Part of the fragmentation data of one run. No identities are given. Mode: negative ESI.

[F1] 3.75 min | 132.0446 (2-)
85.065 / 23
86.068 / 100
132.045 / 999

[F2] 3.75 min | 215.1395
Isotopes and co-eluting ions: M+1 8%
79.926 / 6
107.887 / 6
116.071 / 117
171.150 / 190
215.140 / 999

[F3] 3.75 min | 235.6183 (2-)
79.956 / 20
96.959 / 151
98.955 / 5
192.066 / 51
235.619 / 999
374.280 / 11

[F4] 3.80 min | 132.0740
85.065 / 171
86.068 / 607
132.074 / 999

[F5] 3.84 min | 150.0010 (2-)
122.006 / 8
150.001 / 999

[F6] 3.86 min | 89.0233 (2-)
58.939 / 17
61.426 / 15
73.620 / 15
87.007 / 24
89.023 / 999
107.885 / 22

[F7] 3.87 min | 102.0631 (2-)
54.565 / 20
73.211 / 21
77.942 / 29
79.951 / 27
82.785 / 23
91.362 / 26
96.108 / 24
102.063 / 999
107.878 / 33

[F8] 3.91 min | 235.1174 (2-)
79.956 / 17
96.959 / 185
133.179 / 5
205.123 / 9
217.088 / 6
220.146 / 29
235.118 / 999
329.144 / 10
373.277 / 15

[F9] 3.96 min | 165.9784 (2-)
57.975 / 112
72.992 / 46
73.995 / 13
79.956 / 128
102.033 / 20
120.053 / 65
134.006 / 191
148.048 / 336
165.979 / 999

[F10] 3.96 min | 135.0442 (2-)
57.974 / 268
70.707 / 138
73.865 / 129
77.076 / 176
77.081 / 237
77.086 / 157
77.144 / 167
77.819 / 171
77.954 / 194
80.541 / 191
80.545 / 182
84.245 / 246
84.282 / 250
84.287 / 156
88.274 / 179
91.054 / 352
92.491 / 165
96.241 / 245
107.049 / 221
107.288 / 177
107.890 / 244
133.110 / 238
133.121 / 141
135.044 / 999
138.580 / 148

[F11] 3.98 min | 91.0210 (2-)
59.966 / 113
74.990 / 999
75.961 / 51
91.021 / 174
93.000 / 697

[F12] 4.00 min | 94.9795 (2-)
76.969 / 999
94.980 / 430

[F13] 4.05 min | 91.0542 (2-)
59.966 / 115
74.990 / 999
75.961 / 54
93.000 / 732

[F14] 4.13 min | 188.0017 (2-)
79.956 / 172
108.045 / 152
123.031 / 15
124.040 / 64
144.044 / 16
188.002 / 999

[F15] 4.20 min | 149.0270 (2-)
58.938 / 34
61.585 / 28
64.419 / 37
70.501 / 34
70.698 / 34
73.428 / 34
77.817 / 42
77.946 / 48
79.556 / 33
80.485 / 36
92.292 / 38
101.023 / 157
121.796 / 32
133.060 / 54
133.071 / 28
138.570 / 40
149.027 / 999
155.216 / 50
168.925 / 29

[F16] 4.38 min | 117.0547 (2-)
58.939 / 16
71.049 / 792
73.028 / 18
80.430 / 16
86.369 / 18
107.885 / 24
117.055 / 999
133.191 / 19
133.202 / 24

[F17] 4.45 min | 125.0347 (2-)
51.730 / 33
54.129 / 42
64.462 / 32
70.699 / 45
70.730 / 31
77.115 / 39
80.640 / 44
84.329 / 37
86.365 / 46
88.180 / 41
88.754 / 34
96.229 / 47
101.047 / 48
125.035 / 999
129.152 / 32
133.204 / 49

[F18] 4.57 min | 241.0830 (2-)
125.035 / 999
197.129 / 29

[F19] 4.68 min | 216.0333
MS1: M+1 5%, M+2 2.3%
79.956 / 208
80.964 / 257
136.040 / 19
200.002 / 17
201.010 / 604
216.034 / 999

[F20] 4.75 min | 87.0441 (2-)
55.449 / 16
58.937 / 24
60.811 / 18
62.869 / 19
64.417 / 26
67.838 / 19
70.694 / 32
70.698 / 33
73.600 / 22
73.734 / 35
76.941 / 24
80.440 / 23
87.044 / 999
92.215 / 22

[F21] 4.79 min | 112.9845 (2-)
68.995 / 999
112.984 / 58

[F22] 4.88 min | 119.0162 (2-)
58.938 / 660
64.418 / 612
70.699 / 922
76.526 / 637
77.772 / 667
77.945 / 766
79.814 / 885
83.423 / 876
83.481 / 816
83.541 / 701
83.607 / 593
83.652 / 638
96.228 / 742
96.308 / 728
107.881 / 999
114.450 / 628
126.739 / 650
129.504 / 575
133.465 / 833

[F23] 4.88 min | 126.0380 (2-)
57.807 / 22
63.662 / 27
77.940 / 27
83.484 / 30
86.361 / 27
126.039 / 999

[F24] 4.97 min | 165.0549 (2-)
106.042 / 96
107.049 / 25
119.049 / 742
121.029 / 98
121.065 / 999
125.035 / 37
165.055 / 481

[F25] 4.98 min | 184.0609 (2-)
69.033 / 22
70.029 / 37
83.013 / 21
83.049 / 30
84.044 / 46
96.044 / 101
98.060 / 40
125.047 / 22
140.071 / 766
142.050 / 29
166.050 / 50
184.061 / 999

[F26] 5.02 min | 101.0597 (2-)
56.995 / 84
60.992 / 27
77.126 / 14
77.272 / 12
77.947 / 12
83.071 / 12
83.811 / 12
96.230 / 13
101.060 / 999
107.883 / 11
113.965 / 11
119.175 / 11

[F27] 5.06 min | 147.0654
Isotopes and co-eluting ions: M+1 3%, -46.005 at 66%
71.049 / 601
129.055 / 37
147.066 / 999

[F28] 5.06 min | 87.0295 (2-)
87.044 / 999

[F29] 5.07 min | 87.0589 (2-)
77.317 / 999

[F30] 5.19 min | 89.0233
71.012 / 33
83.932 / 27
89.023 / 999

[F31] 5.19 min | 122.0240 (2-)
50.098 / 34
53.512 / 36
54.130 / 40
54.812 / 39
58.939 / 56
65.309 / 35
70.649 / 39
70.698 / 36
73.643 / 46
73.663 / 40
76.927 / 62
77.948 / 41
78.034 / 209
80.321 / 40
80.357 / 52
80.385 / 53
84.007 / 38
84.019 / 49
84.051 / 42
84.081 / 52
86.367 / 48
87.959 / 44
97.933 / 39
101.703 / 37
112.179 / 35
120.052 / 48
122.024 / 999
132.988 / 57

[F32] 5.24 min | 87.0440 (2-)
58.940 / 5
87.044 / 999

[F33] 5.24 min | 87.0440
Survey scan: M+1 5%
76.891 / 7
76.896 / 5
84.000 / 7
84.041 / 5
87.044 / 999

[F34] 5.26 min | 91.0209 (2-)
59.012 / 25
59.966 / 117
74.990 / 999
75.961 / 42
91.021 / 182
93.000 / 724

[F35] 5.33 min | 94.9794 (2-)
76.969 / 999
94.980 / 408

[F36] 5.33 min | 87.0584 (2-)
77.945 / 999

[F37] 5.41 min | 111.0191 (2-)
57.102 / 13
58.753 / 16
58.941 / 19
76.734 / 18
80.042 / 19
83.048 / 21
86.370 / 21
111.019 / 999

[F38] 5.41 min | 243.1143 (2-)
59.013 / 14
79.956 / 61
95.951 / 13
96.959 / 12
243.115 / 999
300.331 / 7
345.139 / 37

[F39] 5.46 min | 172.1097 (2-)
68.187 / 11
74.046 / 11
77.301 / 15
77.371 / 11
84.465 / 12
84.487 / 14
84.566 / 18
84.601 / 11
84.650 / 12
88.458 / 11
88.550 / 13
96.229 / 13
107.880 / 10
116.050 / 14
121.792 / 14
128.071 / 13
133.368 / 14
144.044 / 10
146.060 / 14
155.552 / 21
155.567 / 11
162.056 / 40
163.104 / 18
172.110 / 999
184.484 / 11
220.463 / 15
257.177 / 75
323.257 / 10

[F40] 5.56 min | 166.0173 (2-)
59.012 / 13
79.956 / 481
80.964 / 29
96.959 / 14
107.044 / 26
119.049 / 41
120.053 / 297
121.028 / 11
121.065 / 55
122.032 / 31
122.068 / 381
138.055 / 17
166.018 / 999

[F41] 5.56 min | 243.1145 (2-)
59.013 / 16
79.956 / 64
95.951 / 14
96.959 / 12
243.115 / 999
345.139 / 50
397.205 / 10

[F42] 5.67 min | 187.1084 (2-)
58.029 / 10
59.013 / 7
74.024 / 166
77.329 / 9
77.760 / 7
77.949 / 7
80.845 / 7
84.478 / 8
84.521 / 8
88.040 / 60
97.392 / 8
101.134 / 8
107.886 / 9
121.796 / 8
126.092 / 7
130.086 / 24
133.322 / 7
143.118 / 337
155.497 / 8
169.051 / 8
183.717 / 8
187.109 / 999

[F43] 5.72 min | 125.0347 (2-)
67.417 / 28
70.703 / 33
73.372 / 26
73.479 / 30
76.754 / 37
77.951 / 33
80.174 / 39
83.804 / 43
83.809 / 37
83.857 / 30
87.635 / 37
87.749 / 34
100.149 / 26
100.181 / 27
103.766 / 29
107.888 / 30
121.798 / 30
125.035 / 999
133.531 / 35

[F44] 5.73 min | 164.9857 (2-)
59.013 / 198
64.969 / 24
79.956 / 43
80.964 / 999
93.034 / 179
106.042 / 41
107.049 / 25
119.049 / 355
121.029 / 36
121.065 / 657
122.035 / 58
150.018 / 27
164.986 / 560

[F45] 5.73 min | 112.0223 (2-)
51.372 / 13
52.693 / 11
53.757 / 12
55.245 / 11
58.943 / 13
64.541 / 12
70.705 / 15
77.056 / 17
77.951 / 17
84.007 / 17
84.058 / 15
84.227 / 16
86.375 / 15
89.150 / 13
96.237 / 26
112.023 / 999

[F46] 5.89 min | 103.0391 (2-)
57.033 / 608
69.391 / 30
76.469 / 28
77.947 / 30
79.774 / 36
83.324 / 26
83.639 / 28
87.147 / 30
87.371 / 33
91.645 / 35
103.039 / 999
118.049 / 28
118.136 / 30
122.588 / 24

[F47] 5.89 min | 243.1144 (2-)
59.013 / 7
79.956 / 56
95.951 / 13
243.115 / 999
345.138 / 46
397.206 / 10

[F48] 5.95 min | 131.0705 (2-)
57.033 / 42
58.941 / 19
71.049 / 244
72.211 / 20
73.933 / 19
73.950 / 24
74.024 / 19
74.029 / 19
77.182 / 20
77.199 / 20
77.206 / 25
77.947 / 23
80.675 / 23
84.356 / 21
85.065 / 859
86.368 / 23
87.080 / 43
88.352 / 23
88.395 / 21
88.402 / 19
92.615 / 22
92.655 / 20
107.888 / 22
113.059 / 118
129.054 / 68
131.071 / 999
133.187 / 21
141.050 / 19

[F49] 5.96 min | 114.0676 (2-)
54.130 / 572
58.939 / 558
70.889 / 770
73.866 / 642
73.880 / 546
73.944 / 652
77.154 / 604
77.159 / 924
77.163 / 634
77.184 / 713
77.220 / 742
77.266 / 690
80.631 / 635
80.638 / 600
84.331 / 888
84.337 / 745
84.345 / 649
85.028 / 857
86.370 / 583
88.374 / 565
89.119 / 662
96.230 / 798
100.988 / 663
107.882 / 605
121.793 / 551
127.075 / 999
127.825 / 647
133.122 / 675

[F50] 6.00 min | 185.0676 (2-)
59.024 / 35
98.011 / 145
112.027 / 24
113.035 / 139
125.035 / 247
142.062 / 999
185.066 / 30

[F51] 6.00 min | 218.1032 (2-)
71.013 / 87
71.049 / 124
88.039 / 999
99.044 / 39
146.082 / 416
160.062 / 62
174.096 / 44
188.112 / 58
218.103 / 607

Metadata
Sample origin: Homo sapiens
Acquired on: Thermo Q Exactive HF hybrid Orbitrap
Material: feces
Clinical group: not peanut allergic (tolerant)
This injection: chromatography: HILIC; SeQuant ZIC-pHILIC (150 x 2.1 mm,5um); allergic infant: Tolerant 8 yrs
Data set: Stool global metabolite levels in peanut allergy (Part 2)
